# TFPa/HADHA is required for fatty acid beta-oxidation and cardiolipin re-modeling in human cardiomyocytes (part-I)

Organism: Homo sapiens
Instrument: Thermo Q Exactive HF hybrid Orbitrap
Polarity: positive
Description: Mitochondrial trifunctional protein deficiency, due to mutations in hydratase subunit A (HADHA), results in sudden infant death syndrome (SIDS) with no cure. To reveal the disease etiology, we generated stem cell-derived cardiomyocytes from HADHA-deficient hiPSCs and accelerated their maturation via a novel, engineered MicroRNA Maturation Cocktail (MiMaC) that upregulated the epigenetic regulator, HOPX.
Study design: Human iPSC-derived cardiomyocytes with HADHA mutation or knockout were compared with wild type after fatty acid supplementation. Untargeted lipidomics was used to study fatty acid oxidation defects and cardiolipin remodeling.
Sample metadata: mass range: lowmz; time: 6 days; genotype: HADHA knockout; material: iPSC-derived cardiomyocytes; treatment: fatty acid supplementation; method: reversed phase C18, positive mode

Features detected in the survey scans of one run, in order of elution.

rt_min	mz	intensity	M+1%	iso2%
5.00	790.6613	5.3e5	-	-
5.00	762.4999	4.4e5	-	-
5.01	778.5774	5.8e5	-	-
5.01	160.0227	4.4e5	-	-
5.02	690.5068	1.4e6	35	-
5.02	828.6229	3.7e5	-	-
5.02	822.5400	3.6e5	-	-
5.02	754.5360	2.0e5	-	-
5.02	723.5629	2.0e5	-	-
5.02	796.5827	1.3e6	-	-
5.02	793.5886	6.3e5	-	-
5.02	860.6166	5.9e5	-	-
5.03	908.6112	6.1e5	-	-
5.03	747.6035	5.1e5	63	-
5.03	152.0473	3.3e5	-	-
5.05	325.2201	3.6e5	-	-
5.05	187.0574	2.6e5	-	-
5.05	393.2901	2.3e5	-	-
5.05	232.1195	8.6e5	-	-
5.06	788.5176	2.2e6	45	-
5.06	889.5799	1.5e6	53	-
5.06	191.6313	1.3e6	-	-
5.06	604.5373	6.7e5	-	-
5.06	926.2685	6.0e5	26	-
5.06	191.8820	5.8e5	-	-
5.06	339.2895	5.7e5	-	-
5.06	736.5276	5.5e5	75	-
5.06	191.8870	5.4e5	-	-
5.06	625.5182	5.0e5	36	-
5.06	703.5742	4.8e5	-	-
5.06	777.5640	3.7e5	-	-
5.06	610.6239	3.5e5	-	-
5.06	731.6066	3.0e5	-	-
5.07	191.6398	1.7e6	-	-
5.07	191.6365	1.1e6	-	-
5.07	785.5017	9.4e5	-	-
5.07	191.6453	8.9e5	-	-
5.07	191.8906	8.0e5	-	-
5.07	596.6088	7.2e5	-	-
5.07	925.2705	4.9e5	-	-
5.07	191.8961	4.8e5	-	-
5.07	758.4143	4.3e5	-	-
5.07	230.1399	4.2e5	-	-
5.07	784.1885	1.8e5	-	-
5.08	341.3050	5.7e5	-	-
5.08	812.1371	3.9e5	-	-
5.09	766.6551	9.6e5	50	-
5.09	242.1208	3.9e5	-	-
5.09	738.5044	3.6e5	-	-
5.09	158.0232	1.9e5	-	-
5.10	180.1593	4.0e5	-	-
5.11	749.5732	2.9e5	-	-
5.11	706.5379	2.3e5	-	-
5.11	770.5084	2.2e5	-	-
5.11	795.5653	1.9e5	-	-
5.11	796.5471	5.1e5	60	-
5.11	194.1175	3.6e5	-	-
5.11	773.5515	1.9e5	-	-
5.12	165.0910	1.7e6	-	-
5.12	777.5503	2.5e5	-	-
5.13	445.3673	1.8e6	32	-
5.13	1052.7080	5.4e5	69	-
5.13	531.5009	3.1e5	-	-
5.13	366.2637	2.0e6	-	-
5.13	131.1629	1.8e6	-	-
5.13	836.5408	1.2e6	50	-
5.13	478.3888	1.1e6	34	-
5.13	517.4851	8.5e5	42	-
5.13	206.0892	7.6e5	-	-
5.13	236.1675	6.5e5	-	-
5.13	698.5116	5.9e5	48	-
5.13	212.0740	3.4e5	-	-
5.13	736.5850	2.9e5	-	-
5.13	198.4002	2.7e5	-	-
5.14	392.2874	1.7e6	17	-
5.14	150.0266	1.7e6	-	-
5.14	198.1438	8.5e5	-	-
5.14	129.1021	5.3e5	-	-
5.14	198.1495	4.9e5	-	-
5.14	198.3947	4.2e5	-	-
5.14	492.4046	3.8e5	-	-
5.14	772.5485	3.1e5	-	-
5.15	156.1131	1.0e6	-	-
5.15	202.6464	7.1e5	-	-
5.15	300.1445	5.8e5	-	-
5.15	202.6524	4.4e5	-	-
5.15	202.8972	3.7e5	-	-
5.15	167.0339	3.6e5	-	-
5.15	185.6314	3.0e5	-	-
5.15	419.3151	2.4e5	-	-
5.15	130.1613	2.3e5	-	-
5.15	202.9031	2.0e5	-	-
5.15	764.5196	1.2e6	43	-
5.15	367.2672	4.4e5	-	-
5.15	823.6039	4.2e5	-	-
5.15	195.1226	2.4e5	-	-
5.15	258.0975	2.2e5	-	-
5.15	447.3470	2.2e5	-	-
5.16	187.0615	4.6e5	-	-
5.16	164.1362	3.7e5	-	-
5.16	142.0039	2.0e5	-	-
5.17	144.1746	5.8e5	-	-
5.17	195.1573	2.5e5	-	-
5.17	381.2829	2.3e5	-	-
5.17	338.2325	2.0e5	-	-
5.17	283.2742	2.0e5	-	-
5.17	832.5823	2.1e6	60	-
5.17	324.2167	2.0e6	-	-
5.17	736.5275	3.2e5	-	-
5.17	228.1048	3.2e5	-	-
5.17	188.0546	3.0e5	-	-
5.17	719.6081	2.3e5	-	-
5.18	764.5565	1.8e6	51	-
5.18	192.1438	1.3e6	-	-
5.18	301.1407	1.2e6	-	-
5.18	778.5955	1.2e6	50	-
5.18	192.1495	8.4e5	-	-
5.18	192.3948	6.5e5	-	-
5.18	822.6001	5.6e5	-	-
5.18	185.6401	5.5e5	-	-
5.18	192.4003	4.3e5	-	-
5.18	352.2483	3.5e5	-	-
5.18	185.6452	3.5e5	-	-
5.18	125.1073	3.3e5	-	-
5.19	380.2793	9.5e5	-	-
5.19	209.0808	6.7e5	-	-
5.19	720.5806	6.1e5	-	-
5.19	413.2663	3.5e5	-	-
5.19	762.6008	2.9e5	72	-
5.19	282.2791	2.6e5	-	-
5.19	740.5562	2.5e5	-	-
5.19	350.2538	2.3e5	-	-
5.19	436.3418	6.3e5	-	-
5.19	191.0702	5.8e5	-	-
5.19	132.1382	5.8e5	-	-
5.19	187.0575	3.6e5	-	-
5.19	152.0472	3.1e5	-	-
5.19	765.6201	2.3e5	-	-
5.20	166.0974	2.9e5	-	-
5.21	159.0302	5.1e5	-	-
5.21	200.0738	3.5e5	-	-
5.21	816.5892	1.3e6	61	-
5.21	911.5622	1.0e6	59	-
5.21	655.5652	7.9e5	49	-
5.21	764.6165	6.0e5	-	-
5.21	798.6179	2.2e5	-	-
5.22	932.6209	6.7e5	82	-
5.22	135.0837	4.8e5	-	-
5.22	281.1649	4.3e5	-	-
5.22	192.1381	3.1e5	-	-
5.22	170.0964	2.5e5	-	-
5.23	915.5956	3.2e5	-	-
5.24	674.5109	7.4e5	-	-
5.24	198.6477	7.1e5	-	-
5.24	198.6535	4.7e5	-	-
5.24	579.5349	4.6e5	-	-
5.24	139.1229	4.1e5	-	-
5.24	198.8987	3.9e5	-	-
5.24	183.4045	2.5e5	-	-
5.24	183.1488	1.7e6	-	-
5.24	183.1540	1.1e6	-	-
5.24	732.5319	9.1e5	-	-
5.24	708.0274	4.3e5	-	-
5.24	183.3997	4.2e5	-	-
5.24	756.3827	3.5e5	-	-
5.25	202.6463	7.5e5	-	-
5.25	202.6521	4.9e5	-	-
5.26	746.5098	2.3e6	45	-
5.26	202.8974	3.7e5	-	-
5.26	675.5143	1.9e5	-	-
5.26	798.6001	5.8e5	76	-
5.26	219.0473	5.8e5	-	-
5.27	196.1427	1.1e6	-	-
5.27	196.3937	5.3e5	-	-
5.28	181.1285	2.5e6	-	-
5.28	780.5884	1.8e6	73	-
5.28	181.1336	1.7e6	-	-
5.28	181.3793	1.0e6	-	-
5.28	583.5085	8.6e5	-	-
5.28	181.3843	7.2e5	-	-
5.28	196.1483	6.9e5	-	-
5.28	792.5521	6.8e5	-	-
5.29	484.2819	5.7e5	-	-
5.30	816.5628	2.8e5	-	-
5.30	187.6322	1.8e6	-	-
5.30	605.5500	1.7e6	-	-
5.30	759.5111	1.3e6	-	-
5.30	187.6376	1.2e6	-	-
5.30	735.4728	1.2e6	-	-
5.30	710.8317	1.2e6	-	-
5.30	304.2069	1.0e6	-	-
5.30	734.2072	7.3e5	119	-
5.30	187.8880	4.5e5	-	-
5.32	745.5587	7.9e5	78	-
5.32	609.5232	5.3e5	-	-
5.33	187.8831	8.2e5	-	-
5.33	865.5789	6.7e5	-	-
5.34	772.5234	1.3e6	-	-
5.34	882.6054	9.8e5	-	-
5.34	606.5539	7.3e5	-	-
